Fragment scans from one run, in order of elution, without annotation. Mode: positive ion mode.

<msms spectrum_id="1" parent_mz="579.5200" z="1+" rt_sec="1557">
<mz_array>135.0622 137.0474 237.1726 238.1603 239.1722 240.1650 241.1797 247.1869 248.1906 249.2501 265.2115 266.2003 267.2125 270.2324 321.2677 322.2310 323.2392 504.4730 505.4776 523.2567 561.4885 562.4805</mz_array>
<intensity_array>12 9 9 12 46 51 18 14 22 10 68 100 47 24 12 19 16 11 23 30 22 12</intensity_array>
</msms>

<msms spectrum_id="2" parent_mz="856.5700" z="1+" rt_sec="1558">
<mz_array>184.0634 259.0725 281.0379 282.9607 496.3854 498.2943 544.3333 545.4019 546.3793 577.5891 599.6000 632.6121 657.6643 671.5852 769.5622 796.6279 800.5906 820.5997 821.4773 828.5978 838.4625 839.4509</mz_array>
<intensity_array>25 9 7 9 18 5 6 12 6 19 12 6 11 11 5 6 5 16 10 6 100 34</intensity_array>
</msms>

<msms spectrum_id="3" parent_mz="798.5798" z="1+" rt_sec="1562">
<mz_array>183.9802 313.1651 327.2685 407.2219 459.2400 460.2441 599.5096 600.6107 613.5093 614.1752 657.5416 697.5273 700.6147 762.6179 780.5182 781.5864</mz_array>
<intensity_array>3 2 2 1 10 9 100 1 90 3 3 1 2 2 15 2</intensity_array>
</msms>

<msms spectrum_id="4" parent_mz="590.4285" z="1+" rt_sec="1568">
<mz_array>251.2779 265.1913 303.1488 313.2353 314.2695 319.2720 327.2203 328.3394 419.2291 420.2264 447.3861 449.3678 475.3459 476.2942 530.4535 533.5904 534.4212 544.5662 555.4053 572.4474 573.3831 574.0172</mz_array>
<intensity_array>4 4 18 6 10 2 5 5 5 11 4 2 10 40 7 2 7 6 4 22 100 4</intensity_array>
</msms>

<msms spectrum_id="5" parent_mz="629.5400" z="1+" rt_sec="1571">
<mz_array>171.0537 203.1309 204.1345 269.2003 270.1898 271.1928 287.2274 288.2067 340.3412 341.3068 342.2814 343.2655 344.2398 345.2387 395.2950 396.2877 629.5430</mz_array>
<intensity_array>1 4 3 6 6 2 1 1 1 72 100 34 3 1 1 2 4</intensity_array>
</msms>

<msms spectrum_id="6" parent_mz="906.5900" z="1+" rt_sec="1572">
<mz_array>624.6260 627.7177 645.8663 646.6468 650.6589 721.6995 734.4937 800.7977 806.5385 846.7486 850.5710 870.7752 876.5092 877.6335 878.6525 886.5005 888.6308 889.6435 890.4934 892.8864 897.7322 900.5588</mz_array>
<intensity_array>8 11 13 61 13 8 17 9 8 39 17 23 10 28 15 13 63 100 12 23 9 9</intensity_array>
</msms>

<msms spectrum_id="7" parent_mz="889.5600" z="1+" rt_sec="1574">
<mz_array>269.1894 270.2696 341.3194 342.3287 343.3270 344.2593 345.2548 565.3004 585.3732 604.3267 627.5212 628.5765 629.5610 630.3429 853.6816 860.6224 871.6319 872.5377</mz_array>
<intensity_array>2 2 3 4 5 3 2 1 2 1 17 31 100 2 1 2 12 1</intensity_array>
</msms>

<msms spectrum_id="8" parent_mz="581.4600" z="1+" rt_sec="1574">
<mz_array>141.0538 147.1157 237.1105 238.1141 270.2774 271.2808 281.1364 282.1399 337.0212 337.1987 338.2024 371.0438 393.0832 469.1134 469.2474 524.3848 525.1771 525.3121 525.3915 562.4434 563.4457 581.4571</mz_array>
<intensity_array>2 1 4 1 83 52 3 2 5 5 3 2 5 3 2 1 9 1 1 3 8 100</intensity_array>
</msms>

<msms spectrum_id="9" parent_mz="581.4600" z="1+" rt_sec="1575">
<mz_array>237.0809 270.2631 271.2371 271.8651 281.1308 337.1786 338.1978 354.3347 371.0564 524.5956 525.3228 562.4915 563.4971</mz_array>
<intensity_array>1 100 44 3 2 7 3 2 4 1 10 15 24</intensity_array>
</msms>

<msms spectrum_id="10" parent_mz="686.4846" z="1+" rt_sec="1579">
<mz_array>175.0778 193.0970 211.0916 228.1262 229.0171 347.1352 403.2002 427.2247 459.2658 613.4032 630.4982 668.5906 669.4771</mz_array>
<intensity_array>9 7 4 100 1 4 16 1 26 5 2 2 51</intensity_array>
</msms>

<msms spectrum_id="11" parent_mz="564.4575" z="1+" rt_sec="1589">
<mz_array>270.2433 271.2039 288.2900 321.1703 382.3015 546.4661 547.4491 564.4570</mz_array>
<intensity_array>37 1 1 8 1 19 1 100</intensity_array>
</msms>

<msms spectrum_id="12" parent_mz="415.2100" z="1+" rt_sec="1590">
<mz_array>91.0400 117.0452 119.0335 126.9847 133.0085 144.9762 151.0182 217.0895 247.0380 257.1276 259.0920 277.0905 279.0787 288.2399 289.2453 295.0789 299.2057 313.2220 331.2253 341.2093 359.2267 397.2635</mz_array>
<intensity_array>3 2 100 8 5 1 2 1 3 3 3 8 4 2 1 28 19 6 1 3 18 8</intensity_array>
</msms>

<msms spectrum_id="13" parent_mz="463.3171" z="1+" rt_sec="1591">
<mz_array>196.9601 290.2931 337.2555 341.3944 355.2641 379.2882 389.2885 390.1820 393.2146 407.2288 417.3874 425.3189 427.3520 435.2977 445.3751 446.2284 448.2841 454.1527</mz_array>
<intensity_array>10 14 12 7 9 5 9 8 5 100 9 25 10 23 97 26 11 5</intensity_array>
</msms>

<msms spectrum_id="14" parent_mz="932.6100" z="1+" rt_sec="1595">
<mz_array>286.9809 287.9393 421.4155 581.4114 627.6557 672.5873 691.5665 729.4929 736.6633 747.5186 785.5406 803.5776 841.3265 859.4150 860.5538 876.5118 896.5984 897.4430 903.5958 914.5960 915.5640 932.6061</mz_array>
<intensity_array>71 9 7 6 26 7 13 7 9 30 10 13 9 10 12 20 12 7 20 100 23 55</intensity_array>
</msms>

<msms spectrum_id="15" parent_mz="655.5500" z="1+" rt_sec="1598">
<mz_array>143.0199 145.0441 157.0599 159.0677 171.0803 173.0981 185.0911 199.1127 201.1282 202.1172 213.1237 267.2233 268.2334 314.2153 341.3049 342.2982 369.2805 370.2789 371.2928 521.3998 599.3879 637.5024</mz_array>
<intensity_array>24 29 25 33 35 28 34 30 35 24 37 34 29 31 82 100 68 97 25 44 45 37</intensity_array>
</msms>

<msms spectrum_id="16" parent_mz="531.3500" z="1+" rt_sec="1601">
<mz_array>325.1487 418.2529 419.2319 457.3144 473.3313 474.3191 475.2764 475.9179 513.3557 514.0901</mz_array>
<intensity_array>2 1 2 8 3 20 30 1 100 5</intensity_array>
</msms>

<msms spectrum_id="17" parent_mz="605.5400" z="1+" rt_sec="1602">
<mz_array>135.0305 149.0527 247.1686 249.1824 263.1706 264.1794 265.1840 266.1886 267.2003 268.1894 319.2183 320.2242 321.2245 322.2299 341.2874 530.5264 531.5065 549.3875 550.3389 587.4514 588.4046 605.5477</mz_array>
<intensity_array>3 3 6 3 6 5 27 7 11 3 7 8 9 3 3 4 7 7 5 11 3 100</intensity_array>
</msms>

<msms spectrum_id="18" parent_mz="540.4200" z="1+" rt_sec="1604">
<mz_array>195.1559 270.2448 271.2415 272.2169 281.1461 288.2575 289.2253 296.1730 297.1256 298.2824 316.2754 344.2678 345.2699 358.2273 466.3672 484.3548 494.4505 496.4619 512.4698 521.4740 522.4139 523.4031</mz_array>
<intensity_array>3 76 21 5 8 17 3 3 3 3 7 8 5 8 7 58 3 4 3 44 100 27</intensity_array>
</msms>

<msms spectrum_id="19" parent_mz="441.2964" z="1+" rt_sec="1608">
<mz_array>167.0923 168.0884 207.1219 273.0686 287.2977 311.1542 315.1717 325.2305 329.1567 335.2660 339.2640 355.2068 357.2544 367.2256 385.2189 395.2989 405.2920 413.2865 422.4314 423.3226 424.3244 441.2959</mz_array>
<intensity_array>6 2 2 13 2 21 14 2 45 2 5 2 10 20 100 2 2 3 2 20 2 7</intensity_array>
</msms>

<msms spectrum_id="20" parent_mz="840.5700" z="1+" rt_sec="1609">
<mz_array>183.9771 259.1678 622.4170 627.5370 628.5837 629.5746 641.6357 653.5378 654.5975 655.5775 660.3817 662.5549 699.5211 700.5491 742.5971 782.6149 804.5475 805.6623 806.6104 821.6047 822.6214 823.6183</mz_array>
<intensity_array>9 2 9 5 3 11 3 8 7 100 3 5 2 7 2 1 6 2 3 2 45 6</intensity_array>
</msms>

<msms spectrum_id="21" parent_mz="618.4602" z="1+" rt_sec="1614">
<mz_array>184.1099 261.2475 265.1972 279.2340 316.1942 335.2901 341.2636 342.3571 343.2812 344.3704 363.2040 476.3611 489.3667 531.3983 544.4731 545.4036 562.4937 583.3961 599.6632 600.4738 601.3906 609.2174</mz_array>
<intensity_array>6 7 17 23 6 6 13 36 24 8 11 7 8 66 6 9 12 8 12 100 55 7</intensity_array>
</msms>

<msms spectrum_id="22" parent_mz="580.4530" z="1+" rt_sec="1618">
<mz_array>237.0990 265.1769 266.2158 270.2601 271.3242 281.0959 337.1845 398.3212 524.3975 547.4974 562.4833 563.4794</mz_array>
<intensity_array>1 1 1 100 2 2 9 1 1 3 31 1</intensity_array>
</msms>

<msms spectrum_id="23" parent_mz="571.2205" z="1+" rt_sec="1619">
<mz_array>197.1231 270.3047 283.1706 298.2252 311.2700 339.9685 341.1743 388.2756 441.2715 459.2805 484.3725 497.3230 514.4325 515.2859 525.3965 529.3979 535.3497 552.5173 553.5586 554.2073 562.2924 562.9871</mz_array>
<intensity_array>18 2 2 2 2 9 1 1 1 1 1 2 3 21 2 1 2 7 25 100 2 7</intensity_array>
</msms>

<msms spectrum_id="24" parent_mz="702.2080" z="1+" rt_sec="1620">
<mz_array>184.0850 223.0471 284.3437 286.2555 287.3177 288.2492 297.0872 339.2946 355.0255 364.2195 371.0395 420.3316 429.2119 445.1448 561.4904 604.5186 646.4899 656.5989 667.0458 683.6003 684.5604 685.5921</mz_array>
<intensity_array>58 11 8 12 10 11 16 11 11 80 24 8 32 42 13 9 17 13 55 31 100 62</intensity_array>
</msms>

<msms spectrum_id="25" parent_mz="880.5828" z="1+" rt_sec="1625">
<mz_array>184.0842 283.0358 552.4534 570.3808 579.6193 605.5349 620.1928 621.5093 625.5705 651.6299 681.6356 695.6622 782.6052 793.5480 820.7561 821.6653 824.5773 844.7546 845.6232 862.4797 863.5538 880.5854</mz_array>
<intensity_array>18 12 4 46 10 5 6 14 5 6 11 7 4 35 4 8 7 10 6 100 30 20</intensity_array>
</msms>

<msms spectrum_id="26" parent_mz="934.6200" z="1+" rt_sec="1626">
<mz_array>282.9395 283.9806 286.9866 287.8983 635.6169 649.4487 650.2640 652.6356 654.6251 673.6035 674.5316 675.4778 676.6332 692.5355 749.4650 878.6288 879.8500 898.7361 899.6594 905.6501 916.6091 917.5661</mz_array>
<intensity_array>15 3 8 3 3 4 5 5 6 12 100 4 7 5 10 6 3 3 4 9 35 8</intensity_array>
</msms>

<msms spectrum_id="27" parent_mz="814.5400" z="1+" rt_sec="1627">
<mz_array>184.0126 603.5864 615.5845 627.5970 628.6175 629.5714 630.3523 716.6052 796.5964</mz_array>
<intensity_array>2 8 1 11 17 100 4 1 5</intensity_array>
</msms>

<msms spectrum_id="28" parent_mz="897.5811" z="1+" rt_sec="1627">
<mz_array>203.1053 219.1727 259.1675 283.0171 679.4152 897.5804</mz_array>
<intensity_array>4 13 100 2 1 97</intensity_array>
</msms>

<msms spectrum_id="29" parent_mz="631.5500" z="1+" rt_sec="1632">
<mz_array>145.0420 161.0819 163.1021 175.0730 189.0986 201.0932 267.2144 268.2311 271.1985 272.2003 289.2030 290.2076 327.2568 328.2430 341.2758 342.2820 343.2615 345.2721 346.2622 347.2524 556.5236 574.5586</mz_array>
<intensity_array>10 9 17 10 10 9 20 18 14 17 22 24 9 11 14 17 9 73 100 23 19 10</intensity_array>
</msms>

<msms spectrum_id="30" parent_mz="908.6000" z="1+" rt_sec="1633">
<mz_array>281.1296 283.0080 626.5938 627.8143 628.6277 629.7518 647.6536 648.5635 649.6836 650.5464 683.4737 712.6939 741.7804 817.5145 849.6556 852.6163 865.7853 872.7068 879.7343 890.5758 891.6472 900.2518</mz_array>
<intensity_array>12 20 11 12 23 14 18 86 18 95 9 13 10 12 16 10 14 10 70 100 28 18</intensity_array>
</msms>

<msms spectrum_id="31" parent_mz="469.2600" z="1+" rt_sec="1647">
<mz_array>327.2255 363.2028 397.3039 399.1795 433.2809 469.2572</mz_array>
<intensity_array>1 12 10 28 85 100</intensity_array>
</msms>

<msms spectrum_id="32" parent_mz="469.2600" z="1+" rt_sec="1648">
<mz_array>316.3738 363.0986 399.1894 400.1673 412.3243 413.2690 433.2739 433.9155 451.3380 452.3337</mz_array>
<intensity_array>1 1 54 1 1 7 100 4 5 2</intensity_array>
</msms>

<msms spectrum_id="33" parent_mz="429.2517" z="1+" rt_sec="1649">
<mz_array>309.3175 317.0653 318.8629 327.1637 328.2596 340.9680 373.1508 374.1604 410.2985 411.2343 412.2425 429.2487</mz_array>
<intensity_array>2 3 2 2 1 9 100 4 1 7 1 23</intensity_array>
</msms>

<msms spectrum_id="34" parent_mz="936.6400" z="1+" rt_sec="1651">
<mz_array>283.0261 528.3506 529.3313 584.4221 638.3923 675.8170 676.6235 677.4489 693.3893 694.3786 695.3376 732.5425 733.4476 749.4492 750.4440 751.4254 789.5537 806.5878 807.4827 845.5433 863.5051 901.7131</mz_array>
<intensity_array>3 5 5 3 3 3 18 3 5 18 20 14 27 8 54 100 14 15 25 13 10 18</intensity_array>
</msms>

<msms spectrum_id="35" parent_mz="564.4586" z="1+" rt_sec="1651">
<mz_array>265.1419 270.2258 271.2231 321.1537 322.1948 382.2276 398.1554 458.2837 518.5419 546.4566 547.4272</mz_array>
<intensity_array>2 100 4 28 2 4 2 3 2 59 8</intensity_array>
</msms>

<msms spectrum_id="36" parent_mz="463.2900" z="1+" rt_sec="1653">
<mz_array>184.0937 197.0562 327.2478 363.2025 364.1764 381.3056 407.2513 409.4044 425.3784 427.3449 428.3351 433.3200 435.3423 445.3145 446.3297</mz_array>
<intensity_array>1 4 2 73 1 1 12 2 2 100 2 8 1 16 4</intensity_array>
</msms>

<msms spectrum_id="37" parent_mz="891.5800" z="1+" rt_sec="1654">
<mz_array>346.3369 505.2233 507.2515 539.3997 605.7091 611.3553 629.5864 630.5651 631.6786 649.6118 695.6918 706.7131 760.7698 831.6229 835.5985 855.6786 856.5982 862.5347 863.6127 873.5941 874.6520 891.5741</mz_array>
<intensity_array>5 8 5 18 4 7 20 34 100 5 4 11 3 8 4 10 6 21 6 48 14 17</intensity_array>
</msms>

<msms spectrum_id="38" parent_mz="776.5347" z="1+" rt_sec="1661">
<mz_array>183.9996 577.5189 578.1405 591.5360 758.5823</mz_array>
<intensity_array>4 100 4 31 10</intensity_array>
</msms>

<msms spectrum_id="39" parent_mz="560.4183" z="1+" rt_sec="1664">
<mz_array>218.1062 251.1299 279.2909 417.2103 447.4931 459.3375 473.3519 500.4880 501.4800 504.3400 514.4484 516.4031 518.3020 522.3954 524.4706 525.4360 530.4777 532.3572 542.3875 543.3329 551.5784 560.4203</mz_array>
<intensity_array>5 8 5 6 4 4 10 16 8 80 7 4 8 10 11 13 9 4 100 57 5 49</intensity_array>
</msms>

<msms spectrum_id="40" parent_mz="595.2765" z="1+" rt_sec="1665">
<mz_array>184.0263 221.0799 239.1603 321.9675 371.0142 538.4441 539.3157 576.9177 578.1614 578.8712</mz_array>
<intensity_array>1 1 32 23 1 1 7 4 100 3</intensity_array>
</msms>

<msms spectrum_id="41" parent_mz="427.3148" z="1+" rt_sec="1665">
<mz_array>315.1831 327.1988 328.2689 343.2938 345.1992 353.2052 370.2869 371.2170 381.3606 397.3036 399.3709 408.3490 409.2980 410.2689 427.3150</mz_array>
<intensity_array>1 71 2 1 4 1 1 11 1 9 1 2 17 2 100</intensity_array>
</msms>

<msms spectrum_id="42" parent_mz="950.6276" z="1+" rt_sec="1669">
<mz_array>527.3813 543.2872 597.2682 599.4783 635.4020 653.2816 690.5824 691.3774 709.3318 710.1855 747.4393 763.7156 765.3539 766.0336 803.4616 821.3824 859.4907 877.6577 932.7508</mz_array>
<intensity_array>1 3 5 1 1 24 2 8 85 2 17 1 100 3 8 13 4 2 1</intensity_array>
</msms>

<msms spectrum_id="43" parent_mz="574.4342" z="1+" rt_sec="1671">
<mz_array>298.3321 319.1176 361.3095 375.2849 411.2943 413.2806 427.3503 444.7830 445.4370 455.3477 500.3489 501.3167 514.3780 515.1990 517.3547 518.3182 528.4026 529.4130 538.5300 539.3655 556.4120 557.4531</mz_array>
<intensity_array>13 79 14 36 12 9 15 9 8 20 20 13 8 9 13 85 16 10 15 17 100 54</intensity_array>
</msms>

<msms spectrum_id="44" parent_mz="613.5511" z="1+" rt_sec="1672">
<mz_array>157.0150 171.0702 185.0810 187.0776 199.1630 201.1204 203.1176 213.0825 253.2409 269.1634 271.1928 287.1870 291.3202 309.2460 327.2723 343.3025 345.3038 358.1932 381.3128 557.3271 595.3824 596.3478</mz_array>
<intensity_array>7 12 7 7 9 9 34 7 11 100 15 24 8 25 65 10 6 7 18 40 24 12</intensity_array>
</msms>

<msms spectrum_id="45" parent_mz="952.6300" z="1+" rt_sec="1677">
<mz_array>598.2928 599.3195 653.2934 654.3038 655.3175 691.5159 692.5427 693.3860 709.5314 710.3973 711.3676 748.4272 749.4833 765.6012 766.4633 767.4186 805.5234 822.5088 823.5688 861.5911 879.3036 934.7070</mz_array>
<intensity_array>3 3 5 18 17 3 11 6 13 51 80 9 19 11 52 100 12 8 16 6 3 8</intensity_array>
</msms>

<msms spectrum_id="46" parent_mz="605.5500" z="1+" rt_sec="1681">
<mz_array>135.0397 137.0395 149.0951 151.0880 163.1113 165.1140 239.1948 247.1984 249.2099 265.2287 266.2517 267.2415 293.2550 320.2148 321.2606 341.3044 342.2950 343.3005 349.2830 531.5453 549.4228 587.4120</mz_array>
<intensity_array>6 6 7 6 5 6 5 20 10 100 12 40 13 5 33 8 10 6 6 25 10 10</intensity_array>
</msms>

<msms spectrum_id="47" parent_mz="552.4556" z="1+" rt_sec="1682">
<mz_array>195.1012 270.2240 281.1641 288.3431 298.2852 299.3277 316.3082 324.2101 342.2307 496.2997 508.5942 516.4764 534.4784 535.4825</mz_array>
<intensity_array>2 6 5 2 84 2 4 2 11 6 1 1 85 100</intensity_array>
</msms>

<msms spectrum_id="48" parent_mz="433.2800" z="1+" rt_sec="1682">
<mz_array>311.2734 320.8872 322.8702 351.1434 363.1559 364.2571 376.2783 377.1634 397.2756 398.2425 415.3181 416.2440 433.2792</mz_array>
<intensity_array>2 3 3 3 44 3 2 100 42 4 8 2 56</intensity_array>
</msms>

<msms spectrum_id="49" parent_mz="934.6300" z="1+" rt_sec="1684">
<mz_array>282.9651 527.3643 583.4802 637.4449 639.5032 674.6406 675.5120 693.3147 731.4689 749.3874 750.5318 787.5009 805.4099 843.6506 860.8750 861.6252 899.6860 916.7589 934.6386</mz_array>
<intensity_array>1 6 2 4 3 4 6 25 25 100 2 9 24 8 1 6 12 2 2</intensity_array>
</msms>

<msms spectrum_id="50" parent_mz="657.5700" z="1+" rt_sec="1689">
<mz_array>145.0330 201.1010 203.1338 204.1468 215.1398 267.2303 268.2224 297.2448 298.2404 315.3105 316.3193 341.3048 342.2953 343.3020 354.2910 371.3106 372.2932 373.3007 582.5897 601.5588 639.5648 640.5295</mz_array>
<intensity_array>17 19 29 21 15 16 16 19 21 14 16 52 62 15 14 53 100 24 15 13 24 15</intensity_array>
</msms>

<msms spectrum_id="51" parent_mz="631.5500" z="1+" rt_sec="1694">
<mz_array>265.1907 267.2203 271.1913 272.1762 273.1915 289.1801 290.2902 293.2422 341.2725 342.2639 343.2604 345.2321 346.2505 347.2476 349.2804 389.2427 556.5333 557.5056 575.3976 613.4011 614.3433 631.5485</mz_array>
<intensity_array>4 3 7 7 3 2 3 5 60 100 50 8 10 4 3 3 2 3 5 8 3 28</intensity_array>
</msms>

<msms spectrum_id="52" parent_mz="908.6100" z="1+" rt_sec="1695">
<mz_array>283.0115 607.6006 617.3195 624.4600 628.6179 647.6161 648.5678 650.5926 683.5825 712.5468 755.6758 810.6105 836.8199 849.6395 852.4689 862.8590 873.6713 878.6221 879.6497 885.1940 890.6527 891.8022</mz_array>
<intensity_array>25 11 6 7 16 15 84 37 9 8 6 11 8 9 9 8 12 7 41 7 100 20</intensity_array>
</msms>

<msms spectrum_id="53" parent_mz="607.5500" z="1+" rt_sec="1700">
<mz_array>135.0426 137.0750 151.0928 184.0336 247.2230 248.2205 249.2108 250.2286 265.2332 266.2295 267.2429 268.2372 269.2079 321.2488 322.2709 323.2376 532.5579 533.5238 550.6415 551.3870 589.4893 607.5463</mz_array>
<intensity_array>3 3 3 5 6 6 3 2 30 32 17 13 2 6 8 3 9 4 3 7 30 100</intensity_array>
</msms>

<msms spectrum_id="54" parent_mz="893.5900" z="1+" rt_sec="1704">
<mz_array>501.1815 502.1840 540.2786 557.2773 558.2559 634.3311 651.2894 652.3087 689.4850 690.3975 707.5438 708.3921 745.4897 746.4542 763.5870 764.4701 802.5335 819.6037 820.5089 858.6580 875.6409 876.6304</mz_array>
<intensity_array>19 17 7 17 22 6 12 23 7 25 32 70 11 55 29 100 27 13 59 18 16 12</intensity_array>
</msms>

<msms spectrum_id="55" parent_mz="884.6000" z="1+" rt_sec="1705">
<mz_array>184.0763 283.1099 508.4187 510.4568 545.4656 603.5304 605.5699 623.4238 624.5010 625.5943 627.6128 628.5702 629.6422 685.4771 769.5173 782.6307 824.6163 848.7208 849.6043 856.5956 866.6418 867.6797</mz_array>
<intensity_array>10 10 7 5 5 6 4 3 14 6 4 7 3 3 5 3 4 7 8 4 100 11</intensity_array>
</msms>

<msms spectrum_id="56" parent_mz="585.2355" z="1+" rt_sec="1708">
<mz_array>211.1392 297.1323 339.9898 529.3904 566.7113 568.1562</mz_array>
<intensity_array>22 1 15 1 2 100</intensity_array>
</msms>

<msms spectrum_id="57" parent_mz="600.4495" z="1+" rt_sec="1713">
<mz_array>203.2169 204.2236 251.1664 263.1403 269.2545 270.2434 313.2412 314.2456 316.2617 344.2109 387.2789 488.3096 499.4045 526.4899 540.5177 543.3569 544.3738 545.4445 565.4429 582.3511 583.3812 591.6844</mz_array>
<intensity_array>6 2 3 8 8 8 100 73 3 3 6 5 5 3 4 19 92 4 5 39 25 3</intensity_array>
</msms>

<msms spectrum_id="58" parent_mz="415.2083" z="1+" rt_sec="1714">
<mz_array>91.0439 97.0196 117.0443 119.0405 126.9649 132.9897 145.0030 151.0028 217.0818 247.0587 259.0901 270.2781 277.0756 279.1109 288.3423 289.2569 295.0921 358.2722 359.1882 396.3524 397.2797</mz_array>
<intensity_array>3 1 1 100 8 5 1 2 2 3 2 2 8 4 2 1 29 1 4 1 8</intensity_array>
</msms>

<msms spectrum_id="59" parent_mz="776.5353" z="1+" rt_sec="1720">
<mz_array>184.0074 577.5110 578.1566 591.5259 592.2367 758.5698 759.4868 776.5368</mz_array>
<intensity_array>6 46 2 100 4 27 1 1</intensity_array>
</msms>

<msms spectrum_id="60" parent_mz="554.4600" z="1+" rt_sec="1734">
<mz_array>132.0951 221.0813 298.3112 299.3120 501.9911 512.4507 536.4539 554.4651</mz_array>
<intensity_array>4 5 6 9 4 4 15 100</intensity_array>
</msms>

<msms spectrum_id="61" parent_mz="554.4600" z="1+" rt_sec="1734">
<mz_array>195.1534 196.0888 270.2576 281.1321 282.1584 283.2091 288.2567 295.1808 298.2845 299.2816 300.2966 332.2643 344.2566 413.2690 498.4243 534.5078 535.5007 536.4848 537.4970 554.4548</mz_array>
<intensity_array>1 1 1 1 1 1 1 1 5 7 3 1 1 1 6 1 12 32 1 100</intensity_array>
</msms>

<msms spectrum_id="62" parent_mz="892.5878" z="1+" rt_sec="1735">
<mz_array>483.1899 501.2005 539.2899 557.2525 595.3422 632.5936 633.4966 651.2953 689.3945 707.3295 708.1021 745.4747 762.5988 763.4369 801.5151 819.4037 820.3537 836.4443 856.7013 857.5685 874.6401 875.6008</mz_array>
<intensity_array>5 27 10 28 6 6 4 22 25 84 3 45 11 100 29 52 3 3 3 15 20 10</intensity_array>
</msms>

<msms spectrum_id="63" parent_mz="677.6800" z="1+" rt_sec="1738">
<mz_array>184.0217 185.0273 303.2799 321.2929 322.3211 323.2746 338.3255 339.3178 340.3287 565.3538 603.4432 604.3837 617.4871 621.3848 622.3249 647.5578 659.4829 660.4695 661.4887</mz_array>
<intensity_array>18 2 1 3 4 3 53 100 53 1 5 2 7 14 3 2 7 9 2</intensity_array>
</msms>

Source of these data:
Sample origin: Homo sapiens
Acquired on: LTQ Orbitrap Velos
Preparation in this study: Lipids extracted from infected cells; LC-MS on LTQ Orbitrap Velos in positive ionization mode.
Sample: treatment: icSARS-CoV delta ORF6 mutant infection; dose: MOI 5; material: cells; strain: 2B4; time: 12 h post-infection; method: lipidomics, positive ionization, LTQ Orbitrap Velos
Project: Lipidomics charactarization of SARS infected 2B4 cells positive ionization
